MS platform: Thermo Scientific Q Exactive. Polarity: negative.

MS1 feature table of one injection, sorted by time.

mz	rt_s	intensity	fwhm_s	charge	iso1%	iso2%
159.939	64	2.1e5	7	-	-	-
161.936	64	7.4e4	6	-	-	-
99.926	66	1.8e5	7	-	-	-
143.915	66	7.8e4	5	-	-	-
598.130	67	2.0e5	4	-	-	-
672.150	67	1.5e5	3	-	-	-
420.297	68	3.1e5	7	-	-	-
524.111	68	1.4e5	3	-	-	-
676.107	68	8.5e4	2	-	-	-
387.097	69	2.7e5	6	-	-	-
671.107	69	2.5e5	5	-	-	-
507.084	69	1.8e5	5	-	-	-
117.929	69	1.6e5	9	-	-	-
433.140	69	1.4e5	7	-	-	-
735.119	69	1.2e5	5	-	-	-
457.226	69	1.2e5	6	-	-	-
269.139	69	9.6e4	3	-	-	-
462.351	69	9.6e4	4	-	-	-
461.291	69	8.4e4	3	-	-	-
226.025	69	8.1e4	5	-	-	-
865.501	69	7.6e4	4	-	-	-
91.957	69	7.4e4	3	-	-	-
571.112	69	5.7e4	2	-	-	-
250.145	69	3.3e5	6	-	-	-
150.009	69	3.2e5	5	-	-	-
427.287	69	3.1e5	6	-	-	-
507.030	69	2.8e5	6	-	-	-
421.227	69	2.5e5	5	-	-	-
543.081	69	2.4e5	4	-	-	-
436.272	69	2.3e5	6	-	-	-
417.596	69	2.2e5	7	-	-	-
451.306	69	1.9e5	6	-	-	-
413.291	69	1.9e5	6	-	-	-
413.272	69	1.9e5	6	-	-	-
655.421	69	1.8e5	6	-	-	-
697.570	69	1.6e5	6	-	-	-
723.595	69	1.6e5	6	-	-	-
581.049	69	1.3e5	5	-	-	-
602.088	69	1.2e5	3	-	-	-
621.110	69	1.2e5	3	-	-	-
803.558	69	1.1e5	3	-	-	-
557.097	69	1.1e5	3	-	-	-
445.084	69	9.1e4	3	-	-	-
582.049	69	9.0e4	3	-	-	-
321.156	69	8.9e4	4	-	-	-
749.535	69	7.7e4	3	-	-	-
412.192	69	7.3e4	3	-	-	-
431.032	70	2.3e5	6	-	-	-
74.990	70	1.9e5	6	-	-	-
167.020	70	1.6e5	5	-	-	-
467.244	70	1.6e5	5	-	-	-
455.191	70	1.5e5	6	-	-	-
279.163	70	1.5e5	3	-	-	-
395.244	70	1.2e5	6	-	-	-
353.216	70	8.2e4	3	-	-	-
509.027	70	8.1e4	3	-	-	-
523.062	70	7.6e4	3	-	-	-
114.934	70	7.1e4	8	-	-	-
415.306	70	2.9e5	6	-	-	-
415.288	70	1.8e5	6	-	-	-
319.231	70	1.6e5	3	-	-	-
456.182	70	8.8e4	5	-	-	-
343.170	71	3.5e5	7	1	31	-
353.200	71	2.4e5	4	-	-	-
368.247	71	1.9e5	6	-	-	-
672.137	71	1.9e5	4	-	-	-
864.575	71	1.8e5	3	-	-	-
236.096	71	1.8e5	7	-	-	-
479.069	71	1.8e5	4	-	-	-
639.500	71	1.7e5	5	-	-	-
243.069	71	1.6e5	3	-	-	-
443.247	71	1.5e5	6	-	-	-
461.312	71	1.3e5	3	-	-	-
505.051	71	1.2e5	4	-	-	-
493.085	71	1.2e5	4	-	-	-
653.301	71	1.1e5	4	-	-	-
404.150	71	9.1e4	5	-	-	-
436.291	71	8.6e4	3	-	-	-
445.353	71	8.4e4	6	-	-	-
445.199	71	3.3e5	5	1	28	-
357.014	71	2.5e5	6	-	-	-
375.025	71	2.5e5	6	-	-	-
405.286	71	2.2e5	3	-	-	-
417.051	71	2.2e5	6	-	-	-
466.302	71	2.1e5	5	-	-	-
816.575	71	1.8e5	2	-	-	-
432.221	71	1.7e5	3	-	-	-
389.076	71	1.6e5	5	-	-	-
249.150	71	1.4e5	8	-	-	-
299.081	71	8.5e4	5	-	-	-
352.213	71	8.4e4	6	-	-	-
451.022	71	7.6e4	3	-	-	-
321.173	72	3.3e5	5	-	-	-
221.155	72	2.5e5	9	-	-	-
315.058	72	2.3e5	6	-	-	-
205.160	72	1.5e5	7	-	-	-
325.311	72	1.5e5	3	-	-	-
223.134	72	2.9e5	11	-	-	-
377.003	72	2.4e5	3	-	-	-
273.127	72	2.3e5	4	-	-	-
305.049	72	2.1e5	6	-	-	-
358.994	72	1.8e5	4	-	-	-
242.056	72	1.5e5	6	-	-	-
685.542	72	1.2e5	6	-	-	-
295.264	72	1.1e5	3	-	-	-
381.338	72	1.1e5	2	-	-	-
419.229	72	1.1e5	7	-	-	-
421.244	72	9.4e4	4	-	-	-
301.006	73	3.6e5	4	-	-	-
339.290	73	2.1e5	3	-	-	-
363.202	73	1.5e5	10	-	-	-
313.119	73	1.4e5	5	-	-	-
237.150	73	9.2e4	4	-	-	-
345.192	73	8.7e4	4	-	-	-
301.015	74	3.5e5	2	-	-	-
241.039	74	3.1e5	6	-	-	-
354.174	74	2.9e5	2	-	-	-
265.075	74	2.7e5	8	-	-	-
241.217	74	2.6e5	3	-	-	-
315.254	74	2.3e5	3	-	-	-
356.190	74	2.3e5	3	-	-	-
314.216	74	1.9e5	2	-	-	-
391.197	74	1.8e5	7	-	-	-
328.231	74	1.8e5	2	-	-	-
313.275	74	1.5e5	3	-	-	-
341.269	74	1.3e5	2	-	-	-
357.192	74	1.3e5	7	-	-	-
272.169	74	3.7e5	3	-	-	-
313.238	74	3.5e5	5	-	-	-
333.155	74	3.3e5	7	-	-	-
299.201	74	3.2e5	5	-	-	-
330.174	74	3.1e5	3	-	-	-
286.184	74	3.1e5	3	-	-	-
349.187	74	3.0e5	8	-	-	-
304.159	74	2.7e5	2	-	-	-
580.362	74	2.4e5	3	-	-	-
315.145	74	2.4e5	7	-	-	-
311.223	74	2.3e5	4	-	-	-
480.309	74	2.2e5	2	-	-	-
191.180	74	2.2e5	3	-	-	-
451.213	74	2.1e5	7	-	-	-
241.108	74	2.0e5	8	-	-	-
241.144	74	1.9e5	9	-	-	-
257.176	74	1.9e5	3	-	-	-
305.160	74	1.8e5	13	-	-	-
295.228	74	1.8e5	2	-	-	-
365.117	74	1.7e5	3	-	-	-
257.103	74	1.7e5	8	-	-	-
345.155	74	1.5e5	7	-	-	-
236.105	74	1.4e5	6	-	-	-
226.007	74	1.4e5	11	-	-	-
227.165	74	1.3e5	7	-	-	-
196.011	74	1.2e5	8	-	-	-
243.160	74	1.1e5	9	-	-	-
170.082	74	9.0e4	11	-	-	-
317.160	75	3.6e5	7	-	-	-
289.129	75	3.5e5	9	-	-	-
276.127	75	3.5e5	4	-	-	-
201.113	75	3.0e5	9	-	-	-
257.139	75	2.9e5	8	-	-	-
239.129	75	2.3e5	9	-	-	-
309.170	75	2.3e5	6	-	-	-
331.176	75	2.2e5	9	-	-	-
240.106	75	2.0e5	7	-	-	-
253.144	75	2.0e5	10	-	-	-
315.181	75	2.0e5	9	-	-	-
271.119	75	1.9e5	9	-	-	-
229.144	75	1.7e5	9	-	-	-
180.033	75	1.6e5	10	-	-	-
207.139	75	1.5e5	10	-	-	-
227.129	75	1.4e5	7	-	-	-
307.140	75	1.4e5	10	-	-	-
375.202	75	1.4e5	13	-	-	-
283.191	75	1.4e5	5	-	-	-
287.150	75	1.3e5	7	-	-	-
365.182	75	1.3e5	5	-	-	-
169.050	75	1.3e5	10	-	-	-
329.161	75	1.3e5	13	-	-	-
261.134	75	1.2e5	7	-	-	-
153.092	75	1.0e5	16	-	-	-
157.050	75	3.3e5	11	-	-	-
275.114	75	2.8e5	8	-	-	-
335.171	75	2.7e5	9	-	-	-
229.108	75	2.4e5	7	-	-	-
285.207	75	2.3e5	7	-	-	-
269.139	75	2.1e5	9	-	-	-
454.188	75	1.9e5	8	-	-	-
347.171	75	1.8e5	10	-	-	-
247.119	75	1.6e5	10	-	-	-
130.060	75	1.4e5	15	-	-	-
285.134	75	1.3e5	6	-	-	-
351.166	75	1.3e5	12	-	-	-
241.181	75	1.2e5	8	-	-	-
137.991	75	1.1e5	9	-	-	-
217.071	75	1.0e5	9	-	-	-
156.001	75	1.0e5	21	-	-	-
405.213	75	1.0e5	4	-	-	-
138.860	75	9.6e4	3	-	-	-
331.140	75	7.9e4	6	-	-	-
164.072	75	7.0e4	14	-	-	-
179.038	76	3.1e5	7	-	-	-
275.150	76	2.8e5	7	-	-	-
191.092	76	2.4e5	9	-	-	-
224.023	76	1.2e5	10	-	-	-
393.213	76	1.1e5	7	-	-	-
83.049	76	1.1e5	14	-	-	-
186.077	76	9.6e4	7	-	-	-
136.991	76	9.1e4	13	-	-	-
406.167	76	2.8e5	7	-	-	-
456.182	76	2.6e5	7	-	-	-
231.124	76	1.9e5	9	-	-	-
287.113	76	1.5e5	7	-	-	-
162.020	76	1.3e5	12	-	-	-
389.159	76	1.2e5	6	-	-	-
103.957	76	1.2e5	5	-	-	-
76.012	76	1.1e5	16	-	-	-
219.124	76	1.0e5	6	-	-	-
203.056	76	9.5e4	14	-	-	-
185.045	76	8.5e4	7	-	-	-
338.998	76	8.5e4	5	-	-	-
319.140	76	8.2e4	5	-	-	-
127.015	76	8.2e4	10	-	-	-
160.069	76	7.9e4	6	-	-	-
163.061	76	7.3e4	7	-	-	-
180.923	77	2.9e5	6	-	-	-
157.872	77	2.6e5	7	-	-	-
148.906	77	2.5e5	6	-	-	-
133.051	77	2.4e5	9	-	-	-
164.035	77	2.0e5	10	-	-	-
235.974	77	1.9e5	12	-	-	-
412.192	77	1.7e5	6	-	-	-
127.997	77	1.7e5	17	-	-	-
167.020	77	1.3e5	9	-	-	-
90.028	77	1.3e5	12	-	-	-
256.995	77	1.2e5	6	-	-	-
126.936	77	1.2e5	7	-	-	-
163.040	77	1.1e5	10	-	-	-
182.922	77	1.1e5	5	-	-	-
83.050	77	1.0e5	8	-	-	-
133.992	77	1.0e5	6	-	-	-
249.134	77	9.1e4	6	-	-	-
202.072	77	8.6e4	5	-	-	-
216.088	77	8.2e4	6	-	-	-
157.994	77	7.8e4	9	-	-	-
203.092	78	3.7e5	9	-	-	-
147.946	78	3.7e5	7	-	-	-
219.087	78	3.0e5	10	-	-	-
171.958	78	2.7e5	6	-	-	-
220.996	78	1.8e5	11	-	-	-
82.954	78	1.7e5	7	-	-	-
387.026	78	1.7e5	7	-	-	-
130.051	78	1.7e5	14	-	-	-
157.871	78	1.4e5	9	-	-	-
131.035	78	1.3e5	22	-	-	-
161.045	78	1.2e5	19	-	-	-
213.113	78	1.2e5	10	-	-	-
172.098	78	1.1e5	11	-	-	-
118.030	78	1.0e5	15	-	-	-
78.959	78	7.3e4	6	-	-	-
144.030	78	5.6e4	4	-	-	-
114.936	78	1.9e5	4	-	-	-
144.066	78	1.7e5	9	-	-	-
149.945	78	1.5e5	7	-	-	-
94.972	78	1.4e5	11	-	-	-
77.015	78	1.0e5	7	-	-	-
172.061	78	8.5e4	5	-	-	-
484.213	78	8.4e4	5	-	-	-
152.035	78	8.3e4	13	-	-	-
199.061	78	8.2e4	9	-	-	-
178.815	79	3.1e5	5	-	-	-
202.026	79	2.9e5	14	-	-	-
187.061	79	2.8e5	9	-	-	-
99.009	79	2.5e5	12	-	-	-
176.817	79	2.4e5	5	-	-	-
189.077	79	2.0e5	9	-	-	-
381.009	79	1.9e5	8	-	-	-
215.129	79	1.3e5	10	-	-	-
167.851	79	1.3e5	5	-	-	-
250.019	79	1.2e5	6	-	-	-
173.956	79	1.1e5	4	-	-	-
215.010	79	9.3e4	14	-	-	-
166.051	79	7.9e4	16	-	-	-
463.012	79	7.7e4	4	-	-	-
186.113	79	7.7e4	6	-	-	-
128.933	79	7.2e4	5	-	-	-
98.980	79	7.0e4	5	-	-	-
173.082	79	3.4e5	10	-	-	-
143.991	79	2.7e5	9	-	-	-
117.019	79	2.4e5	24	-	-	-
249.027	79	2.3e5	7	-	-	-
283.028	79	2.2e5	10	-	-	-
169.849	79	2.1e5	5	-	-	-
153.981	79	1.6e5	6	-	-	-
135.971	79	1.5e5	10	-	-	-
188.035	79	1.3e5	26	-	-	-
149.024	79	1.2e5	22	-	-	-
159.869	79	9.9e4	6	-	-	-
144.992	79	8.1e4	12	-	-	-
125.024	79	8.0e4	10	-	-	-
180.813	79	7.8e4	3	-	-	-
84.951	79	7.8e4	6	-	-	-
180.030	79	7.5e4	5	-	-	-
232.975	79	6.8e4	9	-	-	-
313.946	79	6.0e4	5	-	-	-
152.047	79	6.0e4	15	-	-	-
147.066	80	2.7e5	9	-	-	-
236.971	80	2.2e5	11	-	-	-
114.936	80	1.9e5	7	-	-	-
115.004	80	1.7e5	9	-	-	-
143.035	80	1.5e5	11	-	-	-
345.015	80	1.4e5	6	-	-	-
172.040	80	1.3e5	20	-	-	-
216.033	80	1.3e5	10	-	-	-
246.008	80	1.1e5	7	-	-	-
205.072	80	1.0e5	12	-	-	-
115.921	80	9.6e4	36	-	-	-
841.578	80	8.7e4	13	-	-	-
142.917	80	8.2e4	6	-	-	-
410.987	80	6.9e4	3	-	-	-
127.051	80	6.5e4	18	-	-	-
116.035	80	2.3e5	13	-	-	-
239.033	80	1.4e5	6	-	-	-
72.993	80	1.4e5	13	-	-	-
83.001	80	1.1e5	14	-	-	-
116.935	80	9.6e4	10	-	-	-
166.014	80	8.9e4	13	-	-	-
102.028	80	7.5e4	10	-	-	-
162.031	80	6.8e4	9	-	-	-
74.988	80	6.8e4	13	-	-	-
96.009	80	6.1e4	8	-	-	-
140.036	80	5.9e4	7	-	-	-
90.019	81	1.1e5	21	-	-	-
182.009	81	8.3e4	11	-	-	-
155.035	81	7.5e4	6	-	-	-
139.015	81	5.9e4	17	-	-	-
183.005	82	1.4e5	17	-	-	-
177.092	82	5.4e4	5	-	-	-
84.028	82	2.4e5	16	-	-	-
92.034	82	1.5e5	14	-	-	-
368.246	82	5.9e4	6	-	-	-
125.055	82	5.6e4	10	-	-	-
119.947	83	3.7e5	9	-	-	-
121.944	83	1.1e5	8	-	-	-
191.859	84	3.0e5	5	-	-	-
136.862	84	2.3e5	12	-	-	-
143.868	84	1.6e5	5	-	-	-
268.801	84	1.5e5	5	-	-	-
191.857	84	1.3e5	5	-	-	-
219.855	84	1.1e5	10	-	-	-
394.281	84	1.0e5	12	-	-	-
266.804	84	9.5e4	6	-	-	-
77.015	84	9.2e4	6	-	-	-
514.284	84	8.3e4	18	-	-	-
83.050	84	6.2e4	18	-	-	-
217.105	84	4.7e4	5	-	-	-
156.866	85	2.7e5	6	-	-	-
203.799	85	2.1e5	6	-	-	-
151.874	85	1.9e5	6	-	-	-
175.839	85	1.5e5	5	-	-	-
199.714	85	1.3e5	6	-	-	-
199.895	85	1.3e5	4	-	-	-
145.865	85	1.0e5	4	-	-	-
221.852	85	9.6e4	17	-	-	-
270.798	85	8.5e4	7	-	-	-
145.864	85	5.9e4	5	-	-	-
88.040	85	4.6e4	19	-	-	-
171.831	85	2.0e5	14	-	-	-
210.842	85	8.7e4	11	-	-	-
816.575	85	4.8e4	11	-	-	-
312.908	85	4.3e4	16	-	-	-
138.860	86	1.6e5	10	-	-	-
173.842	86	1.4e5	5	-	-	-
166.833	86	1.4e5	19	-	-	-
206.974	86	6.7e4	2	-	-	-
157.864	86	5.9e4	4	-	-	-
246.913	86	4.9e4	9	-	-	-
195.898	86	2.2e5	4	-	-	-
186.925	86	2.1e5	4	-	-	-
173.829	86	1.6e5	16	-	-	-
150.887	86	1.4e5	17	-	-	-
194.956	86	1.3e5	17	-	-	-
176.981	86	1.1e5	18	-	-	-
96.960	86	9.7e4	15	-	-	-
179.955	86	9.4e4	5	-	-	-
202.802	86	7.2e4	6	-	-	-
170.848	86	7.0e4	3	-	-	-
208.845	86	6.7e4	9	-	-	-
162.906	86	5.5e4	17	-	-	-
121.072	86	5.0e4	31	-	-	-
188.955	86	4.6e4	5	-	-	-
202.072	86	3.9e4	8	-	-	-
333.091	87	1.2e5	6	-	-	-
427.169	87	1.1e5	9	-	-	-
97.965	87	6.8e4	7	-	-	-
210.931	87	6.6e4	18	-	-	-
365.118	87	6.5e4	5	-	-	-
469.220	87	6.0e4	6	-	-	-
177.860	87	5.2e4	9	-	-	-
239.013	87	4.9e4	9	-	-	-
216.087	87	4.7e4	4	-	-	-
